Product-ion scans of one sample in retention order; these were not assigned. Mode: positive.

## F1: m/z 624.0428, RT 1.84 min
++++ (above 50% of base peak): m/z 622.0283
++ (5-20%): m/z 540.0028 455.9836 477.9912 351.9595 475.9985 415.9859 622.1512 331.9582 393.9693

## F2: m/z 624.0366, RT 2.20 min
++++ (above 50% of base peak): m/z 622.0293
++ (5-20%): m/z 540.0018 393.9679 475.9919 415.9653 477.9889 311.9494 351.9582 558.0197 541.0052

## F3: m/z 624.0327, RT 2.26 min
++++ (above 50% of base peak): m/z 622.0289
++ (5-20%): m/z 540.0044 475.9944 477.9875 415.9708 624.0334 206.9716 290.9265 558.0243 291.9346

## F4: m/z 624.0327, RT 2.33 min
++++ (above 50% of base peak): m/z 622.0258
++ (5-20%): m/z 540.0076 455.9819 351.9627 624.0291 415.9753 311.9451 208.9610 250.9092
+ (below 5%): m/z 477.9919

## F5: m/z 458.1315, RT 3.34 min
++++ (above 50% of base peak): m/z 458.1303
++ (5-20%): m/z 422.1530 423.1515 424.1501 258.0616 443.1083 217.0576 370.0764 390.1252 428.0760

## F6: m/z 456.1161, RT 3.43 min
++++ (above 50% of base peak): m/z 456.1151
++ (5-20%): m/z 392.1153 426.0688 441.0961 261.0792 422.1490 274.0864 332.1335 204.0516 411.0746

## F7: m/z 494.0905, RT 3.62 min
++++ (above 50% of base peak): m/z 494.0904 492.0932 456.1169 458.1144
++ (5-20%): m/z 457.1190 459.1156 460.1108 426.0761 261.0818 392.1196

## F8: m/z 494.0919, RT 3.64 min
++++ (above 50% of base peak): m/z 494.0918 492.0940 456.1173 458.1146
++ (5-20%): m/z 457.1199 459.1174 460.1114 441.0931 261.0818 426.0736

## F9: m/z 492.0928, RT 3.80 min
++++ (above 50% of base peak): m/z 492.0925 456.1147
+++ (20-50%): m/z 458.1121
++ (5-20%): m/z 261.0808 457.1202 459.1115 441.0886 392.1210 444.0841 424.0892

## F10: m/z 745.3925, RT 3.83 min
++++ (above 50% of base peak): m/z 437.1940
+++ (20-50%): m/z 438.1981 331.1875
++ (5-20%): m/z 332.1915
+ (below 5%): m/z 439.1949 119.0858 416.2128 333.2002

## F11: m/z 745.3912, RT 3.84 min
++++ (above 50% of base peak): m/z 437.1945
+++ (20-50%): m/z 331.1870 438.1959
++ (5-20%): m/z 332.1921
+ (below 5%): m/z 439.2042

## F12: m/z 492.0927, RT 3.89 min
++++ (above 50% of base peak): m/z 456.1147 492.0935 458.1163
+++ (20-50%): m/z 457.1173 441.0945
++ (5-20%): m/z 443.0892 459.1169 444.0840 261.0826 247.0620

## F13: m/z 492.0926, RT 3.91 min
++++ (above 50% of base peak): m/z 492.0920 456.1136
+++ (20-50%): m/z 458.1137
++ (5-20%): m/z 261.0790 459.1106 368.0592 426.0834 304.0983 457.1229 262.0856

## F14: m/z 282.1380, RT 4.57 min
++++ (above 50% of base peak): m/z 282.1385 246.1628
++ (5-20%): m/z 248.1567 210.1818 140.1084 247.1627 123.0802
+ (below 5%): m/z 265.1811

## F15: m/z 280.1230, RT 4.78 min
++++ (above 50% of base peak): m/z 280.1219
+++ (20-50%): m/z 210.0423
++ (5-20%): m/z 212.0376 117.0694 162.9764

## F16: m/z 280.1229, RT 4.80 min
++++ (above 50% of base peak): m/z 280.1233
++ (5-20%): m/z 210.0452
+ (below 5%): m/z 212.0417 121.0653 246.1646 114.0893 113.0149 108.9617 178.0740

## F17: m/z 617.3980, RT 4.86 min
++++ (above 50% of base peak): m/z 333.2026 331.1857
+++ (20-50%): m/z 246.1582 337.1055 309.2038
++ (5-20%): m/z 332.1867 334.2050 203.0636 313.1733 338.0902

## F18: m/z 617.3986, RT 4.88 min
++++ (above 50% of base peak): m/z 333.2027 331.1854
+++ (20-50%): m/z 309.2015 334.2062 246.1583
++ (5-20%): m/z 217.0781 332.1897 131.0106 167.1082 310.2092

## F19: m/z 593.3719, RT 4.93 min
++++ (above 50% of base peak): m/z 309.2043 207.0998
++ (5-20%): m/z 149.0934 310.2064 291.1912
+ (below 5%): m/z 325.1696 208.1023 343.1786 229.0732 292.1986

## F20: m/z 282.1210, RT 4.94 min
++++ (above 50% of base peak): m/z 282.1209 280.1238
++ (5-20%): m/z 263.1944 161.1357 212.0440 145.1008
+ (below 5%): m/z 155.0489 264.2054 95.0872 255.1691

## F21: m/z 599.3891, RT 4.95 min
++++ (above 50% of base peak): m/z 291.1939
+++ (20-50%): m/z 310.2061 309.2035
++ (5-20%): m/z 313.1748 207.0986 292.1982 208.1027 333.2021 331.1864 315.1951

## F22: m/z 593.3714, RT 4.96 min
++++ (above 50% of base peak): m/z 309.2043 207.0994
++ (5-20%): m/z 310.2054 208.1025
+ (below 5%): m/z 343.1797 149.0926 291.1933 306.1805 229.0789

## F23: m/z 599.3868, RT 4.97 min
++++ (above 50% of base peak): m/z 291.1925
+++ (20-50%): m/z 309.2023 310.2066 207.0988
++ (5-20%): m/z 208.1029 313.1750 292.1970 315.1932 311.2082 333.2026

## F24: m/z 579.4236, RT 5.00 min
++++ (above 50% of base peak): m/z 291.1933
++ (5-20%): m/z 292.1992 207.1002 309.2058 275.2051 579.4263 293.2061 268.1144 149.0942 172.0996

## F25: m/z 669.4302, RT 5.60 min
++++ (above 50% of base peak): m/z 357.2018 228.1091
+++ (20-50%): m/z 335.2195 358.2020 227.1017
++ (5-20%): m/z 245.1118 206.1277 257.1100 229.1150 116.9907

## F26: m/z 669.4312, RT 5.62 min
++++ (above 50% of base peak): m/z 357.2012
+++ (20-50%): m/z 228.1086 335.2201 358.2043 206.1263
++ (5-20%): m/z 173.0553 336.2215 257.1106 339.1916 227.1018

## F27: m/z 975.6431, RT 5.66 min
++++ (above 50% of base peak): m/z 351.1845 269.1051 369.1946
+++ (20-50%): m/z 287.1162 257.1061 663.4133 352.1881 333.1730 251.0969 545.3137

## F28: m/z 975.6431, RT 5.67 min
++++ (above 50% of base peak): m/z 351.1839 369.1942 269.1061
+++ (20-50%): m/z 287.1159 333.1734 352.1843 251.0929
++ (5-20%): m/z 545.3120 463.2321 546.3159

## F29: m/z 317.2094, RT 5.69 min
++++ (above 50% of base peak): m/z 317.2076
++ (5-20%): m/z 149.0583 299.2014 189.1271
+ (below 5%): m/z 105.0311 301.2145 133.0999 119.0825 135.0841 224.1752

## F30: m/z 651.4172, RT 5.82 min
++++ (above 50% of base peak): m/z 335.2195 336.2231 207.0985
+++ (20-50%): m/z 337.1035 317.2091 208.1039
++ (5-20%): m/z 337.2258 248.1312 339.1933 359.2177

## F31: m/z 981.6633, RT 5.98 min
++++ (above 50% of base peak): m/z 357.2016 339.1920
+++ (20-50%): m/z 669.4329 670.4315 217.0818 229.0808
++ (5-20%): m/z 228.1122 358.2043 257.1107 351.1881

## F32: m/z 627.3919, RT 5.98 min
++++ (above 50% of base peak): m/z 317.2079
++ (5-20%): m/z 318.2100 315.1952 337.2047 335.2226 345.2040
+ (below 5%): m/z 337.1004 151.1101 624.2407 313.1773

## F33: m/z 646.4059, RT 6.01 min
++++ (above 50% of base peak): m/z 335.2195
+++ (20-50%): m/z 207.0981
++ (5-20%): m/z 317.2103 336.2214 247.1297 206.1279 195.0979 337.1049 337.2284 318.2174

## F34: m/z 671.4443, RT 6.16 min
++++ (above 50% of base peak): m/z 359.2174
+++ (20-50%): m/z 357.2018 337.2345
++ (5-20%): m/z 229.0810 335.2179 358.2026 341.2087 191.0697 339.1905 336.2205

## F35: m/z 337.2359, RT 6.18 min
++++ (above 50% of base peak): m/z 149.0931 337.2334
+++ (20-50%): m/z 207.0966 194.1258 319.2225
++ (5-20%): m/z 263.1618 223.1302 335.2208 296.2535 249.1444

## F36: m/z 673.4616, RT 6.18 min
++++ (above 50% of base peak): m/z 359.2184
+++ (20-50%): m/z 191.0678 337.2344 360.2181
++ (5-20%): m/z 357.1996 341.2073 149.0953 192.0690 335.2195
+ (below 5%): m/z 338.2404

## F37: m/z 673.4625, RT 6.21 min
++++ (above 50% of base peak): m/z 359.2191
+++ (20-50%): m/z 191.0678 337.2350
++ (5-20%): m/z 360.2234 337.1042 338.2365 341.2084 231.0998 192.0732 235.1312

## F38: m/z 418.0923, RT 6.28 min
++++ (above 50% of base peak): m/z 418.0914 416.0944 382.1160
+++ (20-50%): m/z 380.1181
++ (5-20%): m/z 381.1196 248.0468 249.0527 384.1114 235.0416 383.1205

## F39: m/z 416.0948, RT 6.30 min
++++ (above 50% of base peak): m/z 416.0954 380.1176
+++ (20-50%): m/z 382.1155
++ (5-20%): m/z 248.0469 381.1196 249.0529 337.2329 235.0393 383.1185 194.0368

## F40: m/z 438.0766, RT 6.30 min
++++ (above 50% of base peak): m/z 438.0758
+++ (20-50%): m/z 404.0934
++ (5-20%): m/z 402.0997 403.0998 405.1088 402.1758
+ (below 5%): m/z 207.1704 221.1975 284.0717

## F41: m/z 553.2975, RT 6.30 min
++++ (above 50% of base peak): m/z 553.2979
++ (5-20%): m/z 242.2467
+ (below 5%): m/z 333.2014 243.2526 172.0938 254.0980 551.3600 240.0784 311.1535 255.0967

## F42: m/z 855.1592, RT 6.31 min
++++ (above 50% of base peak): m/z 438.0769 440.0738
+++ (20-50%): m/z 402.0999 442.0708 404.0963
++ (5-20%): m/z 439.0794 441.0755 403.1015
+ (below 5%): m/z 405.0987 406.0905

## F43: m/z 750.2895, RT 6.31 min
++++ (above 50% of base peak): m/z 438.0769 440.0734
+++ (20-50%): m/z 333.2034 402.0998
++ (5-20%): m/z 439.0775 404.0955 334.2061 442.0724 403.1012 441.0764

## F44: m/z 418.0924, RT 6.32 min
++++ (above 50% of base peak): m/z 418.0929 416.0950 380.1192 382.1158
++ (5-20%): m/z 248.0475 381.1215 249.0537 383.1190 235.0388 384.1133

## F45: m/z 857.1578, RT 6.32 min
++++ (above 50% of base peak): m/z 440.0742 438.0771
+++ (20-50%): m/z 402.0986 442.0721 404.0975 441.0757 439.0779
++ (5-20%): m/z 405.1019 403.1023 443.0730

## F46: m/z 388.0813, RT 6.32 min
++++ (above 50% of base peak): m/z 350.1074 352.1046 388.0813
+++ (20-50%): m/z 386.0826
++ (5-20%): m/z 351.1104 186.0901 130.0643 353.1056 354.1002 198.0925

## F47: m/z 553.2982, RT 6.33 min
++++ (above 50% of base peak): m/z 553.2986
++ (5-20%): m/z 172.0983 240.0850 551.3515 165.1098
+ (below 5%): m/z 211.0622

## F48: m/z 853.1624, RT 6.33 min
++++ (above 50% of base peak): m/z 438.0769 440.0738
+++ (20-50%): m/z 402.0997 439.0793
++ (5-20%): m/z 441.0798 403.1035 404.1003 442.0708
+ (below 5%): m/z 405.0994 853.1652

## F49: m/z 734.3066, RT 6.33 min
++++ (above 50% of base peak): m/z 317.2068 440.0733 319.2218 438.0757
+++ (20-50%): m/z 402.0993 404.0967 318.2126 439.0803
++ (5-20%): m/z 403.1022 320.2304

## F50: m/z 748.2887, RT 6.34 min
++++ (above 50% of base peak): m/z 438.0768
+++ (20-50%): m/z 402.0975
++ (5-20%): m/z 440.0722 333.2037 439.0779 441.0795 404.0974
+ (below 5%): m/z 334.2067 337.1085 337.2340

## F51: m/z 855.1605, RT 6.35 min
++++ (above 50% of base peak): m/z 438.0753 440.0736
+++ (20-50%): m/z 402.0994 404.0974 439.0776 441.0767
++ (5-20%): m/z 442.0720 403.1066 443.0695 406.0941

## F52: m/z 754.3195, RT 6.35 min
++++ (above 50% of base peak): m/z 438.0768 440.0744
+++ (20-50%): m/z 442.0696 404.0976 402.0997 441.0771 439.0779
++ (5-20%): m/z 337.1054 337.2345 403.1006

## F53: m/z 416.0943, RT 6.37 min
++++ (above 50% of base peak): m/z 416.0943 380.1174
+++ (20-50%): m/z 337.2329 382.1156 381.1198 248.0457
++ (5-20%): m/z 414.0810 262.0605 235.0396 383.1225

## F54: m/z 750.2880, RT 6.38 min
++++ (above 50% of base peak): m/z 440.0721 438.0746 333.2040 402.1029
+++ (20-50%): m/z 334.2073 404.0967 442.0712 436.0581
++ (5-20%): m/z 439.0811 337.1038

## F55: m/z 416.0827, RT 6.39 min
++++ (above 50% of base peak): m/z 416.0814 414.0793
+++ (20-50%): m/z 380.1067 378.1023 337.2346
++ (5-20%): m/z 382.1155 260.0464 275.0718 261.0521 338.2359

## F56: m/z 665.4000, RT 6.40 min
++++ (above 50% of base peak): m/z 355.1853
+++ (20-50%): m/z 356.1895 367.1778
++ (5-20%): m/z 353.2730 357.2050 247.0833 353.1963 368.1830 371.2101 349.1682

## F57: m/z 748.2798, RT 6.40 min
++++ (above 50% of base peak): m/z 333.2043 436.0606
+++ (20-50%): m/z 438.0608 334.2072
++ (5-20%): m/z 439.0629 440.0599 400.0833 437.0622 402.0912 335.2097

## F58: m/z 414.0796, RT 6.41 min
++++ (above 50% of base peak): m/z 414.0789 378.1015
+++ (20-50%): m/z 380.1029 260.0478 275.0721
++ (5-20%): m/z 337.2345 379.1060 274.0638 207.0984 261.0520

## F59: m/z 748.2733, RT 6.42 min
++++ (above 50% of base peak): m/z 333.2029 436.0608 438.0591
++ (5-20%): m/z 437.0638 400.0822 334.2052 440.0633 402.0861 337.2350 439.0586

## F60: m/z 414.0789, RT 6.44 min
++++ (above 50% of base peak): m/z 414.0783
+++ (20-50%): m/z 378.1035 337.2340 380.1019
++ (5-20%): m/z 275.0700 260.0476 207.0990 274.0619 379.1073 338.2384

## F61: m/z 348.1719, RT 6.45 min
++++ (above 50% of base peak): m/z 348.1726
+++ (20-50%): m/z 248.0444
++ (5-20%): m/z 235.0366 194.0396 249.0501 214.0824 252.0586 237.0375 232.0541 293.1449

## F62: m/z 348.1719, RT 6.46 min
++++ (above 50% of base peak): m/z 348.1721
+++ (20-50%): m/z 248.0468
++ (5-20%): m/z 235.0396 250.0601 249.0533 207.0422 194.0374 234.0336 237.0416 212.1052

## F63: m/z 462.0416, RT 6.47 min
++++ (above 50% of base peak): m/z 462.0410 426.0647
+++ (20-50%): m/z 460.0432 424.0677
++ (5-20%): m/z 427.0663 228.1001 293.9991 425.0713 211.0638 229.1046

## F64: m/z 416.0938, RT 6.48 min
++++ (above 50% of base peak): m/z 380.1181 416.0937 382.1147 160.0755
+++ (20-50%): m/z 324.0919
++ (5-20%): m/z 381.1198 216.1007 215.0938 383.1173 161.0793

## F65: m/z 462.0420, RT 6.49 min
++++ (above 50% of base peak): m/z 462.0418 426.0649 460.0438
+++ (20-50%): m/z 424.0676 427.0714 293.9941 291.9962
++ (5-20%): m/z 294.9998 425.0720 228.1021

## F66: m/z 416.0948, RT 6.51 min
++++ (above 50% of base peak): m/z 416.0955 380.1182 160.0760
+++ (20-50%): m/z 382.1155
++ (5-20%): m/z 324.0916 381.1212 214.0867 216.1013 414.0788 326.0885

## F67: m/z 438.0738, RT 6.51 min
++++ (above 50% of base peak): m/z 402.1004 404.0960
+++ (20-50%): m/z 403.1047
++ (5-20%): m/z 436.0584 221.1903 402.1665 400.0775 405.1054 405.1526
+ (below 5%): m/z 420.1006

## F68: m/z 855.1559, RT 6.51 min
++++ (above 50% of base peak): m/z 438.0671 440.0690 402.0972
+++ (20-50%): m/z 436.0611 404.0976
++ (5-20%): m/z 442.0661 400.0841 403.1029 439.0705 441.0688

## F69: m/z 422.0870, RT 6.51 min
++++ (above 50% of base peak): m/z 420.0891
+++ (20-50%): m/z 382.1142 160.0762 383.1156 384.1136 422.0872
++ (5-20%): m/z 214.0873 419.0929 328.0856 161.0812

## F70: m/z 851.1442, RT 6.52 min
++++ (above 50% of base peak): m/z 436.0604 438.0633
+++ (20-50%): m/z 402.0975 437.0633
++ (5-20%): m/z 439.0690 440.0642 400.0831 403.0978 404.0911
+ (below 5%): m/z 438.1371

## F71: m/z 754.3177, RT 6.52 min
++++ (above 50% of base peak): m/z 337.1049 337.2349
+++ (20-50%): m/z 333.2040 438.0640 440.0659 338.1084 404.0941
++ (5-20%): m/z 402.0981 338.2375 334.2047

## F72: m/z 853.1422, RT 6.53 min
++++ (above 50% of base peak): m/z 438.0613 436.0606
+++ (20-50%): m/z 440.0620 402.0964 437.0638
++ (5-20%): m/z 439.0638 400.0820 404.0956 441.0633 401.0880

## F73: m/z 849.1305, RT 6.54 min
++++ (above 50% of base peak): m/z 436.0600 438.0586
++ (5-20%): m/z 437.0644 400.0833 439.0635 440.0643 402.0949
+ (below 5%): m/z 429.2647 369.2473 436.0121

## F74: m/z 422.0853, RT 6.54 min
++++ (above 50% of base peak): m/z 420.0873 382.1135
+++ (20-50%): m/z 384.1118 160.0755
++ (5-20%): m/z 419.0921 422.0868 385.1144 383.1193 161.0805 326.0901

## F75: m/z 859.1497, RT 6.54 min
++++ (above 50% of base peak): m/z 440.0624 438.0604
+++ (20-50%): m/z 439.0617 442.0618
++ (5-20%): m/z 404.0949 441.0607 402.0933 437.0600 436.0603 400.0829

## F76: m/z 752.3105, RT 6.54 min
++++ (above 50% of base peak): m/z 337.1038 438.0598
+++ (20-50%): m/z 337.2363 436.0604 333.2052 338.1088 440.0557 439.0586
++ (5-20%): m/z 207.0972 334.2066

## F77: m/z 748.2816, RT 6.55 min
++++ (above 50% of base peak): m/z 436.0606 333.2030 337.1051 438.0580
+++ (20-50%): m/z 437.0619 334.2046 338.1100 440.0528
++ (5-20%): m/z 439.0595 337.2374

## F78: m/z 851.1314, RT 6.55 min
++++ (above 50% of base peak): m/z 436.0604 438.0579
+++ (20-50%): m/z 437.0642
++ (5-20%): m/z 440.0575 439.0602 400.0811 402.0872
+ (below 5%): m/z 851.1199 441.0599 404.0977

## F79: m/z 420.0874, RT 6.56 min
++++ (above 50% of base peak): m/z 418.0840 382.1136
+++ (20-50%): m/z 420.0867 160.0761
++ (5-20%): m/z 380.1152 383.1165 326.0894 384.1105 381.1122 264.0587

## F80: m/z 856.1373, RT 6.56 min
++++ (above 50% of base peak): m/z 438.0584 440.0569
+++ (20-50%): m/z 436.0591 439.0615
++ (5-20%): m/z 441.0571 437.0623 442.0548 402.0870 404.0961
+ (below 5%): m/z 443.0567

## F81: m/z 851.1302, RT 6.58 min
++++ (above 50% of base peak): m/z 436.0603 438.0591
++ (5-20%): m/z 440.0576 437.0647 439.0632
+ (below 5%): m/z 402.0945 400.0833 442.0466 441.0588 851.1310

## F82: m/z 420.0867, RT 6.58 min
++++ (above 50% of base peak): m/z 418.0797 382.1146 420.0831
+++ (20-50%): m/z 380.1141 160.0766 384.1102
++ (5-20%): m/z 326.0908 215.0905 196.0333 264.0547

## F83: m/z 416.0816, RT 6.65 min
++++ (above 50% of base peak): m/z 416.0817 414.0788 380.1104
+++ (20-50%): m/z 378.1005 160.0765 337.2331 382.1129 379.1061 226.0851 275.0707

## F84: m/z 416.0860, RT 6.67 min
++++ (above 50% of base peak): m/z 416.0823 380.1119 414.0720
+++ (20-50%): m/z 382.1139 160.0742 378.1010 337.2320 248.0450 381.1168
++ (5-20%): m/z 214.0858

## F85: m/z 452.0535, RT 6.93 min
++++ (above 50% of base peak): m/z 452.0538 416.0773 414.0792 450.0561
++ (5-20%): m/z 418.0729 221.1894 415.0826 417.0795 248.0477 249.0543

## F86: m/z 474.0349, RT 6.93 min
++++ (above 50% of base peak): m/z 438.0582 436.0607
+++ (20-50%): m/z 474.0345 440.0552 437.0638 439.0602
++ (5-20%): m/z 472.0349 441.0563
+ (below 5%): m/z 436.1422 137.0607

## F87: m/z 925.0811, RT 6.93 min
++++ (above 50% of base peak): m/z 474.0353 436.0612 438.0583 472.0384
+++ (20-50%): m/z 476.0322 437.0628
++ (5-20%): m/z 439.0612 440.0561 475.0390 473.0412

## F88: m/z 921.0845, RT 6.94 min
++++ (above 50% of base peak): m/z 436.0609 472.0377 474.0359 438.0585
++ (5-20%): m/z 437.0643 473.0394 476.0308 475.0373 439.0602 440.0558

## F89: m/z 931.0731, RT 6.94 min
++++ (above 50% of base peak): m/z 438.0580 476.0330 440.0557
+++ (20-50%): m/z 474.0350 478.0286 436.0621 477.0351 439.0612 441.0563
++ (5-20%): m/z 475.0373

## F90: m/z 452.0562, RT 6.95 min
++++ (above 50% of base peak): m/z 416.0780 414.0808 452.0551 450.0569
+++ (20-50%): m/z 415.0829 418.0745 417.0805
++ (5-20%): m/z 248.0481 249.0550 262.0634

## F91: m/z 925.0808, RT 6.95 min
++++ (above 50% of base peak): m/z 474.0352 438.0583 436.0620 472.0381
+++ (20-50%): m/z 476.0327
++ (5-20%): m/z 440.0549 437.0631 439.0616 475.0371 473.0408

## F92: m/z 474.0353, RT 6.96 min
++++ (above 50% of base peak): m/z 436.0601 438.0572
+++ (20-50%): m/z 474.0357 437.0622 440.0547
++ (5-20%): m/z 439.0608 472.0409
+ (below 5%): m/z 441.0624 442.0493

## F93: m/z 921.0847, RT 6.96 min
++++ (above 50% of base peak): m/z 436.0613 472.0380 438.0579 474.0355
+++ (20-50%): m/z 437.0632
++ (5-20%): m/z 473.0407 476.0309 439.0610 475.0388 440.0561

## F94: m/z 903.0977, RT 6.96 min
++++ (above 50% of base peak): m/z 452.0552 450.0576 454.0515
+++ (20-50%): m/z 416.0777 414.0799 453.0570
++ (5-20%): m/z 451.0597 418.0745 415.0823 417.0796

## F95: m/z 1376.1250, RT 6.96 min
++++ (above 50% of base peak): m/z 474.0349 438.0585 436.0618 472.0381
+++ (20-50%): m/z 476.0324 925.0811 440.0562 923.0809 927.0784 475.0377

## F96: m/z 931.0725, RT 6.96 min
++++ (above 50% of base peak): m/z 438.0576 476.0317 474.0354 440.0562
+++ (20-50%): m/z 478.0293 439.0613 436.0610 475.0373 477.0356 441.0566

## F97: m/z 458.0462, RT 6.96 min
++++ (above 50% of base peak): m/z 456.0489 418.0733 420.0726
+++ (20-50%): m/z 455.0528 419.0759 417.0784
++ (5-20%): m/z 251.0508 250.0444 458.0449 421.0765

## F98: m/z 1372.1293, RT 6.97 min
++++ (above 50% of base peak): m/z 436.0607 474.0352 472.0379 438.0586
+++ (20-50%): m/z 923.0829 925.0800 476.0319
++ (5-20%): m/z 437.0639 473.0415 921.0853

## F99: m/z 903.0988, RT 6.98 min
++++ (above 50% of base peak): m/z 452.0553 450.0576 454.0517
+++ (20-50%): m/z 414.0807 416.0782 453.0570
++ (5-20%): m/z 451.0595 415.0827 418.0744 417.0799

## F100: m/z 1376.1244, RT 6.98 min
++++ (above 50% of base peak): m/z 474.0357 438.0589 436.0614 472.0383
+++ (20-50%): m/z 476.0321 925.0812 923.0817 440.0562 927.0778 475.0394

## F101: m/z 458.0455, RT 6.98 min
++++ (above 50% of base peak): m/z 456.0478 418.0729 419.0762
+++ (20-50%): m/z 420.0716 455.0542 417.0783
++ (5-20%): m/z 250.0447 264.0607 458.0471 251.0524

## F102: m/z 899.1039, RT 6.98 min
++++ (above 50% of base peak): m/z 450.0573 452.0545
+++ (20-50%): m/z 414.0799 416.0766
++ (5-20%): m/z 451.0595 454.0504 453.0563 415.0823
+ (below 5%): m/z 417.0796 418.0746

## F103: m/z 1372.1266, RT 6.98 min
++++ (above 50% of base peak): m/z 436.0614 472.0381 474.0354 438.0587
+++ (20-50%): m/z 923.0829 925.0790 476.0321
++ (5-20%): m/z 921.0853 440.0549 473.0410

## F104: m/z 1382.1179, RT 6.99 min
++++ (above 50% of base peak): m/z 438.0581 474.0357 476.0329 436.0609 440.0564
+++ (20-50%): m/z 927.0767 478.0270 475.0374 925.0791 928.0775

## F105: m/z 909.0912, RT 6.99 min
++++ (above 50% of base peak): m/z 454.0506 452.0523
+++ (20-50%): m/z 456.0471 416.0756 455.0526 453.0557 418.0734
++ (5-20%): m/z 414.0788 417.0786 457.0494

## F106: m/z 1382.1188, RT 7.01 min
++++ (above 50% of base peak): m/z 438.0571 474.0338 476.0320 440.0564
+++ (20-50%): m/z 436.0616 927.0766 929.0745 475.0383 472.0366 478.0290

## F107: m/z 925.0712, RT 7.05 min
++++ (above 50% of base peak): m/z 438.0576 436.0570 474.0342 472.0305
+++ (20-50%): m/z 476.0297 475.0347 440.0565 437.0588 434.0464 439.0601

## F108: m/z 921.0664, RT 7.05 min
++++ (above 50% of base peak): m/z 472.0292 436.0563 474.0313 438.0569 434.0457 470.0222
+++ (20-50%): m/z 476.0315 473.0291
++ (5-20%): m/z 437.0560 475.0357

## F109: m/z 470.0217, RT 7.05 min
++++ (above 50% of base peak): m/z 436.0537 434.0453
+++ (20-50%): m/z 435.0471
++ (5-20%): m/z 437.0599 438.0540 470.0187

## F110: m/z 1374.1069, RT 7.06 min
++++ (above 50% of base peak): m/z 472.0247 436.0543 474.0287 438.0556 470.0214 923.0594
+++ (20-50%): m/z 434.0444 476.0298 925.0630 473.0293

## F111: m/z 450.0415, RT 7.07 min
++++ (above 50% of base peak): m/z 450.0420 414.0675 412.0632 448.0401
+++ (20-50%): m/z 416.0724 260.0465 275.0711
++ (5-20%): m/z 413.0650 415.0709 248.0470

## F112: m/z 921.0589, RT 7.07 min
++++ (above 50% of base peak): m/z 436.0524 472.0255 470.0215 438.0542 434.0454 474.0286
++ (5-20%): m/z 437.0543 473.0274 471.0249 435.0477

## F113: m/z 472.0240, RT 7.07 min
++++ (above 50% of base peak): m/z 436.0490 434.0446 438.0551
+++ (20-50%): m/z 472.0252 437.0536 470.0211
++ (5-20%): m/z 435.0493 439.0558 440.0408
+ (below 5%): m/z 454.0500

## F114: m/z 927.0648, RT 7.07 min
++++ (above 50% of base peak): m/z 438.0565 474.0285 436.0522 476.0292
+++ (20-50%): m/z 472.0252 440.0557 437.0606 439.0596 434.0424 473.0293

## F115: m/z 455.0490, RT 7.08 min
++++ (above 50% of base peak): m/z 416.0735 452.0456 418.0729
+++ (20-50%): m/z 453.0495 417.0737 455.0484
++ (5-20%): m/z 419.0764 249.0547 248.0487 262.0562

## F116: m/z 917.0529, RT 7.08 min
++++ (above 50% of base peak): m/z 434.0431 470.0213 436.0548 472.0239
+++ (20-50%): m/z 474.0330 435.0471
++ (5-20%): m/z 473.0285 471.0233 438.0539 475.0328

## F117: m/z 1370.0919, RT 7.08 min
++++ (above 50% of base peak): m/z 472.0273 470.0214 436.0545 434.0441 474.0293 438.0549
+++ (20-50%): m/z 921.0629 923.0635 919.0575 473.0282

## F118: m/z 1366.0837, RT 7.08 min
++++ (above 50% of base peak): m/z 470.0204 472.0254 436.0543 434.0442
+++ (20-50%): m/z 438.0574 919.0552 474.0290 921.0588 923.0597 471.0230

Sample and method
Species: Cyanobacteria
Instrument: maXis
Study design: A library of fractions from cyanobacterial collections was profiled by LC-MS/MS for natural product discovery on plates 32, 33 and 34. Runs are fractions of different collections plus solvent blanks; no experimental groups are compared.
Title: Cyanobacteria Plate 32 33 34
Accession: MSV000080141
